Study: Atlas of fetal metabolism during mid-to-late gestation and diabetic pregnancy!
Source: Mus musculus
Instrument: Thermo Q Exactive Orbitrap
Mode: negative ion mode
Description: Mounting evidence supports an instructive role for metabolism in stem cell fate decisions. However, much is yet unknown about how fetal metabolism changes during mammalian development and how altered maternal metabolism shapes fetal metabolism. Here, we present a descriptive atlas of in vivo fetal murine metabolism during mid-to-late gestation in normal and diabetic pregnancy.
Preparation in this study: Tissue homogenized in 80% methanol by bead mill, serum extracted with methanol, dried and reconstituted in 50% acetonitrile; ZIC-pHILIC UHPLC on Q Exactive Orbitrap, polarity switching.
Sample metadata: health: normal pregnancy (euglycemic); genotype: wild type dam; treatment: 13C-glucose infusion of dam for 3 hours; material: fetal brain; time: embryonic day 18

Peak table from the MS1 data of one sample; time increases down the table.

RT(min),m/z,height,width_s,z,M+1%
24.94,167.0519,2.0e4,39,-,-
25.00,79.9553,2.7e4,153,-,-
25.00,258.1121,1.2e4,132,-,-
25.06,264.9417,1.0e4,157,-,-
25.06,186.0753,1.0e4,217,-,-
25.06,99.0067,1.0e4,36,-,-
25.12,257.9232,2.1e4,175,-,-
25.12,200.9495,1.0e4,108,-,-
25.12,211.1435,8.9e3,18,-,-
25.12,311.2938,8.9e3,39,-,-
25.18,182.9795,3.3e4,43,-,-
25.24,94.9912,3.2e4,28,-,-
25.30,184.9661,5.9e4,32,-,-
25.30,183.0276,3.7e4,24,-,-
25.30,166.0383,1.3e4,49,-,-
25.30,279.2314,1.0e4,237,-,-
25.36,139.0747,9.9e3,121,-,-
25.36,88.0468,9.6e3,255,-,-
25.47,182.9290,4.4e4,36,-,-
25.47,184.9250,9.4e3,28,-,-
25.53,79.9553,3.0e4,28,-,-
25.53,183.0023,9.7e3,21,-,-
25.59,182.8964,3.6e4,63,-,-
25.59,166.0450,2.1e4,35,-,-
25.59,99.0054,1.1e4,56,-,-
25.59,94.9686,1.0e4,126,-,-
25.59,398.8705,9.1e3,67,-,-
25.65,167.0517,1.9e4,32,-,-
25.76,166.0598,2.0e4,88,-,-
25.83,182.9297,3.6e4,46,-,-
25.83,178.0528,9.5e3,160,-,-
25.94,182.9786,2.7e4,28,-,-
26.00,183.0279,3.9e4,101,-,-
26.00,167.0519,2.2e4,28,-,-
26.06,166.1094,1.2e4,231,-,-
26.17,166.0468,2.1e4,42,-,-
26.17,183.0026,1.1e4,42,-,-
26.17,99.0069,9.1e3,56,-,-
26.35,182.9932,2.3e4,35,-,-
26.41,182.9546,7.5e4,140,-,-
26.47,294.1775,9.3e3,129,-,-
26.53,183.0299,2.9e4,32,-,-
26.65,172.0598,1.1e4,179,-,-
26.70,182.8962,3.7e4,21,-,-
26.70,184.9908,1.5e4,46,-,-
26.76,166.0752,2.4e4,119,-,-
26.76,166.0454,2.3e4,106,-,-
26.82,182.9810,1.4e4,38,-,-
26.88,194.9042,1.7e4,45,-,-
26.99,167.0520,2.2e4,45,-,-
27.11,183.0025,9.3e3,20,-,-
27.40,182.9921,3.9e4,24,-,-
27.40,184.9889,1.8e4,17,-,-
27.51,182.9343,8.0e4,69,-,-
27.51,167.0519,1.9e4,17,-,-
